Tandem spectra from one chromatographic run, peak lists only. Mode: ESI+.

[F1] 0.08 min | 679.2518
337.105 47
338.109 10
365.137 100
366.139 20
367.141 5

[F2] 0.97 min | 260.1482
118.048 19
127.053 13
144.064 16
151.072 6
162.082 10
171.087 100
180.093 49
199.066 17
217.076 44
235.087 7

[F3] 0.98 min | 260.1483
118.048 23
125.098 10
127.053 17
144.064 18
162.083 12
171.088 100
180.092 55
199.066 21
217.077 49
235.088 10

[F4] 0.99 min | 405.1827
181.055 8
199.066 41
217.077 100
218.081 11
227.061 10
235.088 44
245.072 85
246.075 8
263.082 47
341.167 5

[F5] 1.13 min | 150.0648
77.040 29
95.051 33
105.036 100
106.039 10
125.022 3
150.065 3

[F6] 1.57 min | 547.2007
233.081 12
234.086 3
337.109 100
338.112 19
407.064 2

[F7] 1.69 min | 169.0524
68.998 15
77.041 7
84.960 24
95.052 8
111.010 100
112.012 8
124.017 7
126.034 34
141.057 43
142.061 8

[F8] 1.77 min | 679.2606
337.109 58
338.114 10
365.141 100
366.146 23
367.144 3

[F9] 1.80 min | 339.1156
105.036 75
136.935 6
141.056 5
150.985 8
163.078 50
197.018 6
215.027 9
337.110 100

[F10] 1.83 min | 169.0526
69.000 19
84.962 5
98.040 3
102.973 4
111.010 100
112.013 5
124.016 6
126.034 32
141.057 36
142.059 3

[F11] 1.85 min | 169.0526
68.999 11
81.037 5
84.963 4
97.031 5
111.010 100
111.047 4
112.013 5
124.017 7
126.034 28
141.057 28

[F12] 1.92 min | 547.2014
233.082 14
337.110 100
338.114 16
339.120 2

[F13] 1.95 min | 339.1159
105.035 45
163.078 49
197.014 6
215.026 5
337.110 100

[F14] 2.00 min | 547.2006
233.082 10
235.098 3
337.110 100
338.113 16
339.120 2

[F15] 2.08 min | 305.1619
105.036 4
122.040 3
123.045 1
137.062 17
138.066 3
149.065 1
151.041 1
181.064 1
305.162 100

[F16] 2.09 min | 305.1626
94.044 1
105.037 1
137.062 19
179.008 1
181.067 1
213.091 1
215.030 1
217.048 1
241.089 1
305.162 100

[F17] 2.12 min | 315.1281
105.036 41
106.038 3
149.063 100
150.066 10

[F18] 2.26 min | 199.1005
91.055 11
95.051 41
107.088 8
109.067 8
117.073 8
135.084 17
149.064 11
151.044 100
151.078 9
152.045 9

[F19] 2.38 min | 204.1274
79.057 7
81.071 8
93.072 7
95.052 6
95.088 38
105.035 6
105.073 22
123.083 100
124.088 11
151.077 15

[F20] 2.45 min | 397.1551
149.062 12
167.075 21
185.046 10
197.015 10
213.114 6
215.024 9
234.092 53
235.097 26
366.134 6
397.155 100

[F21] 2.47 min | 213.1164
77.042 9
95.051 18
103.057 15
105.037 83
105.071 11
107.052 47
123.047 28
135.084 12
149.063 34
167.074 100

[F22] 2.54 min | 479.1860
167.074 51
185.085 100
194.063 73
195.069 31
197.085 91
209.087 97
227.097 78
251.097 31
251.131 44
263.098 42

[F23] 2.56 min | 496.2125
153.059 19
167.076 9
170.062 7
185.085 100
186.089 13
197.085 9
209.087 11
227.098 7
283.160 12
337.117 7

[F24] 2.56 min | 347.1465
105.037 7
125.063 15
153.058 77
154.066 29
185.086 100
211.080 37
212.084 7
225.096 7
251.112 7
328.222 6

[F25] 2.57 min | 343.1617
105.036 100
106.041 5
149.063 3
153.060 10
154.065 3
163.079 83
164.082 13
185.086 13
215.026 3
341.174 3

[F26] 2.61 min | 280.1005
92.052 35
108.047 60
122.075 9
124.090 100
125.093 8
156.015 48
186.038 13
204.049 62
205.051 6
213.119 20

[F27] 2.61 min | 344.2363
89.062 88
105.036 93
133.090 88
153.059 12
163.079 100
164.081 12
177.116 23
185.087 12
327.208 12
328.215 7

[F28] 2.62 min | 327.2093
89.062 100
105.035 7
133.089 47
149.063 6
177.118 13
199.011 7
213.029 8
249.113 7
279.096 8
325.168 23

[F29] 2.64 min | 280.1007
92.052 37
108.047 60
110.063 6
122.075 9
124.090 100
125.093 8
156.016 44
186.038 13
204.049 56
213.119 19

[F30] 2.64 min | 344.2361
89.063 34
105.036 100
106.040 9
133.088 15
153.058 6
163.079 90
164.085 9
185.089 4
261.068 5
328.218 5

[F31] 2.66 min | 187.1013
67.058 16
79.057 36
81.072 34
93.073 11
95.052 8
95.088 100
105.047 12
105.073 24
118.947 7
123.084 53

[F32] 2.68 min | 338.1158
105.036 57
149.061 31
185.021 23
217.083 31
338.119 100

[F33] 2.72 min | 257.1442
105.037 11
105.073 38
111.085 4
122.039 6
133.068 28
137.032 4
137.063 100
159.082 4
163.080 6
165.094 7

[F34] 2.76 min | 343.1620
105.036 99
106.041 8
149.064 4
163.080 100
164.085 8
211.081 21
225.096 4
251.111 4
275.114 5
341.204 4

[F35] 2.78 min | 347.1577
183.085 8
211.080 100
212.085 19
225.097 26
229.109 7
249.098 8
251.114 17
253.090 12
257.102 11
275.112 13

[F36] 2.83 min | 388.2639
89.062 83
90.068 6
105.036 8
107.073 5
133.089 100
134.094 9
177.117 37
221.143 5
244.085 7
371.237 11

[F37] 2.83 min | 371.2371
84.963 25
89.063 100
105.038 18
133.090 59
149.064 15
187.032 29
205.043 22
209.055 15
227.065 45
245.077 32

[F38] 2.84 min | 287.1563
95.052 6
105.037 7
107.053 27
107.089 6
135.083 18
163.079 19
167.075 100
168.080 14
180.082 6
195.106 16

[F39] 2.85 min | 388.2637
87.047 7
89.062 100
90.066 7
105.036 9
133.090 61
149.065 7
177.117 30
215.069 6
265.106 7
371.237 8

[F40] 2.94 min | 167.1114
79.058 11
80.053 8
81.060 18
84.961 10
91.055 4
95.051 8
105.075 6
109.055 100
122.064 15
123.082 8

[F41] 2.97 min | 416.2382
89.062 64
123.121 21
133.090 86
145.054 17
149.064 15
159.069 12
202.113 100
216.129 48
233.082 14
416.241 18

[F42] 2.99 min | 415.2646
89.062 100
105.035 13
123.121 11
133.090 66
177.115 22
202.114 31
231.061 20
239.132 45
241.107 9
249.071 16

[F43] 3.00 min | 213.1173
77.039 15
95.053 32
105.036 100
149.064 54
150.066 8
157.021 10
167.074 8
175.033 12
193.044 8
195.038 9

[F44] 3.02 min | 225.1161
93.073 12
99.047 84
105.038 17
105.073 13
121.032 100
123.084 29
133.106 17
149.099 17
165.061 21
225.117 18

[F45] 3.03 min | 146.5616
77.042 22
91.058 5
95.052 34
95.089 4
105.017 6
105.038 100
115.058 4

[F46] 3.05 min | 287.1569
107.052 28
109.104 6
135.085 21
163.079 32
167.076 100
168.078 10
195.105 10
215.026 7
217.080 7
235.091 12

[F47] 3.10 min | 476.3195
89.063 84
133.090 100
134.094 9
177.117 37
221.145 6
233.086 6
265.148 9
267.164 25
459.293 19
460.294 7

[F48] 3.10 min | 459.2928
87.049 6
89.062 100
105.035 6
133.090 95
134.094 8
149.065 7
177.119 25
233.080 9
235.093 6
246.141 5

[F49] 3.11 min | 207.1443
79.057 12
81.073 28
93.073 6
95.089 40
97.068 100
98.073 8
105.073 5
115.058 5
123.085 12
141.095 19

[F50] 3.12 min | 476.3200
89.063 100
133.090 97
177.118 37
216.128 13
233.081 13
249.121 21
260.120 17
265.146 18
267.162 26
459.297 25

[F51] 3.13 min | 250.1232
128.066 46
129.073 80
141.074 54
144.062 45
157.070 58
159.085 100
170.078 40
187.082 42
203.076 50
204.083 53

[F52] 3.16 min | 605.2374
167.075 10
249.120 10
265.149 10
267.165 9
291.128 31
292.130 8
337.116 15
365.146 43
445.198 17
605.237 100

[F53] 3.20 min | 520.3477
89.063 73
90.067 6
133.090 100
134.094 10
177.118 40
219.107 6
221.145 9
337.114 7
503.321 15
504.325 6

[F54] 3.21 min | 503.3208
89.063 88
133.090 100
177.118 30
181.057 8
247.099 8
261.116 10
263.135 12
265.150 23
267.166 13
291.131 7

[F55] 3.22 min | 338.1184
105.036 51
167.075 27
181.060 22
197.017 25
215.028 43
258.093 38
320.195 22
321.169 21
336.155 24
338.117 100

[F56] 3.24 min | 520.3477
89.063 95
133.090 100
177.118 41
219.108 17
265.148 25
267.167 19
281.142 16
307.155 21
337.116 40
503.319 20

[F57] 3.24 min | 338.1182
105.037 56
149.068 32
217.081 24
229.083 22
247.090 29
323.198 23
338.119 100

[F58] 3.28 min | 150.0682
77.042 16
91.057 6
95.052 30
95.091 3
105.038 100
106.046 6

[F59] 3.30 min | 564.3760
87.048 6
89.063 63
133.090 100
134.094 7
177.118 42
221.145 9
249.118 7
337.115 18
547.348 20
548.353 6

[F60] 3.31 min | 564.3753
87.047 9
89.063 69
133.090 100
177.118 47
249.120 21
307.161 13
319.114 9
337.116 39
365.149 13
547.347 14

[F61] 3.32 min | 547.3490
89.063 24
133.090 24
177.117 8
233.086 13
267.168 11
285.137 8
307.161 22
319.115 15
337.115 100
338.118 15

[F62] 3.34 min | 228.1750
93.073 23
95.089 29
97.068 29
107.090 35
109.105 100
121.106 28
123.085 64
133.106 36
149.138 30
151.116 98

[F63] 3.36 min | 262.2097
109.105 58
123.084 82
127.116 22
133.105 29
151.117 100
160.068 43
172.068 36
189.070 25
209.161 50
260.159 76

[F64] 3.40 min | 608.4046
89.064 24
133.091 37
177.118 17
267.165 100
268.168 14
301.141 3
365.147 15
366.153 3
367.187 3
591.375 7

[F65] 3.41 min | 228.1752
95.089 27
97.068 43
105.073 34
107.089 53
109.105 100
123.085 90
125.100 31
133.106 52
149.138 32
151.117 98

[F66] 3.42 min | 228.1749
95.089 42
97.069 54
105.074 36
107.090 52
109.105 100
121.105 35
123.084 95
125.100 39
133.106 59
151.117 79

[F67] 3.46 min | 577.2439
167.076 4
168.080 1
261.119 3
263.135 2
265.151 3
267.165 12
337.115 9
365.148 5
479.173 3
577.243 100

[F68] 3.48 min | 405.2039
105.039 5
123.048 5
131.054 5
161.065 12
163.081 6
167.076 100
168.080 13
179.077 6
187.081 6
193.092 8

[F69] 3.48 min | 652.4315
89.063 6
133.091 10
177.119 4
307.161 3
337.115 100
338.120 20
339.120 4

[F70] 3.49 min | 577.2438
261.119 14
263.131 23
265.150 37
267.166 59
307.161 11
337.115 100
338.119 12
365.147 51
401.171 9
577.244 87

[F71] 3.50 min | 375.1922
105.036 10
137.065 70
149.065 42
151.044 12
151.081 27
161.066 17
167.076 82
177.097 100
193.093 53
195.108 21

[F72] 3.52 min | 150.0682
77.043 21
91.059 3
95.053 37
96.054 3
105.039 100
106.049 7
150.069 4

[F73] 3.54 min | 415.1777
189.051 4
209.056 4
227.067 25
245.078 85
246.082 7
263.089 100
264.093 10
265.094 3
281.100 5
415.178 6

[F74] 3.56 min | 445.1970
149.064 7
167.077 4
189.060 4
233.083 12
245.078 8
261.046 10
263.089 6
263.133 3
265.149 16
445.197 100

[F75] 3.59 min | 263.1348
121.106 44
129.073 54
151.115 36
159.085 100
170.079 58
173.067 36
197.020 38
204.085 38
215.029 55
263.133 75

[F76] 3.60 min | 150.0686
77.042 27
95.053 36
105.039 100
106.040 10
107.051 5
118.067 3

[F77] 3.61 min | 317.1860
105.038 19
107.053 100
108.057 7
133.070 26
145.070 6
147.086 11
149.065 50
150.069 6
161.103 5
187.119 7

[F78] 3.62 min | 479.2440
107.053 100
108.056 8
133.070 28
145.070 6
147.086 16
149.066 7
161.102 7
173.066 6
187.119 35
281.163 14

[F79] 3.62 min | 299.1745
107.053 100
108.056 7
133.069 13
211.082 20
219.089 7
223.083 11
233.104 7
237.099 27
261.137 11
279.148 8

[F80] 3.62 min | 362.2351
105.037 80
107.053 24
149.063 8
159.003 8
163.081 100
164.087 12
167.077 5
177.013 7
225.055 5
267.063 6

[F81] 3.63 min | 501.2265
107.053 16
133.069 3
159.003 5
177.011 5
209.161 3
263.136 3
265.150 6
268.106 13
291.122 4
501.226 100

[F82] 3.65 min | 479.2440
107.053 100
108.056 13
133.070 29
147.086 15
187.119 29
233.122 15
265.151 13
267.130 11
267.166 48
281.165 17

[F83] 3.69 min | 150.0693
77.043 20
95.053 32
96.057 3
105.039 100
106.042 9

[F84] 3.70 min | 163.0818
56.969 4
77.043 23
79.060 5
95.053 42
98.980 4
100.996 10
105.040 100
106.037 4
119.005 16
137.019 6

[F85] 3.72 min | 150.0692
77.042 23
95.053 31
96.057 2
105.039 100
106.043 8

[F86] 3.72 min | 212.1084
77.043 7
95.053 10
105.038 100
106.042 10
149.066 52
150.069 6

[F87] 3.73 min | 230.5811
77.042 8
95.054 12
105.038 100
106.042 12
149.066 58
150.070 8
160.999 10
179.009 24
197.020 47
215.032 67

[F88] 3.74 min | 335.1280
105.038 100
149.066 23
163.035 24
179.009 23
181.046 18
197.020 43
215.031 69
230.079 96
267.065 34
285.076 55

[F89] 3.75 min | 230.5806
77.042 8
95.053 14
105.038 100
106.041 11
149.065 43
150.070 7
160.998 11
179.008 21
197.020 37
215.031 63

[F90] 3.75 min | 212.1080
77.042 6
95.053 10
105.038 100
106.041 10
149.066 47
150.069 6

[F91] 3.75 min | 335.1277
105.038 100
149.066 29
163.035 20
179.009 23
181.045 18
197.020 41
215.031 71
230.079 88
267.065 32
285.075 52

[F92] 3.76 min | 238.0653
77.042 14
95.053 12
105.039 100
106.041 6
132.979 9
149.066 21
150.991 43
169.000 18
212.992 18
215.030 14

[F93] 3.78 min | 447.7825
89.064 62
105.039 29
133.091 72
144.084 23
149.066 36
177.119 30
233.087 100
234.090 66
235.095 65
235.142 22

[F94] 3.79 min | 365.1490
105.038 43
149.066 19
197.021 27
215.030 29
267.066 20
285.074 19
349.215 60
363.193 15
363.228 16
365.150 100

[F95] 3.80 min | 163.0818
56.967 6
77.042 24
95.053 26
100.997 7
105.041 100
105.073 6
116.974 7
137.017 9
139.010 7
157.025 18

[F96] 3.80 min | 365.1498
105.038 34
149.064 21
163.036 21
181.049 18
197.019 18
215.031 36
251.136 50
349.210 39
363.191 17
365.151 100

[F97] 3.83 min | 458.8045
89.064 23
133.091 18
149.066 5
177.119 7
233.087 36
233.124 5
247.140 5
249.156 7
251.172 100
252.174 9

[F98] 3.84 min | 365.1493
105.037 18
179.010 21
197.021 27
215.030 68
251.134 98
285.073 19
293.147 19
309.177 18
349.211 36
365.150 100

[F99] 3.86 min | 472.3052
89.064 75
102.072 31
124.084 24
133.091 100
149.065 27
177.118 33
233.089 47
261.119 34
265.150 28
285.075 24

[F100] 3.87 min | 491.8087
89.064 75
124.086 16
133.091 100
144.083 30
166.096 18
177.119 47
215.031 19
233.087 17
267.168 21
285.075 21

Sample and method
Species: Homo sapiens
Mass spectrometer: maXis
Study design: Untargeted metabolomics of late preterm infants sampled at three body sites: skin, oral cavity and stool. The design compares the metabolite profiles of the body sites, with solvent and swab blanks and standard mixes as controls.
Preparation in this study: Samples extracted with ethanol; C18 reversed-phase UPLC on a Bruker maXis Impact QTOF, positive polarity LC-MS/MS.
Sample: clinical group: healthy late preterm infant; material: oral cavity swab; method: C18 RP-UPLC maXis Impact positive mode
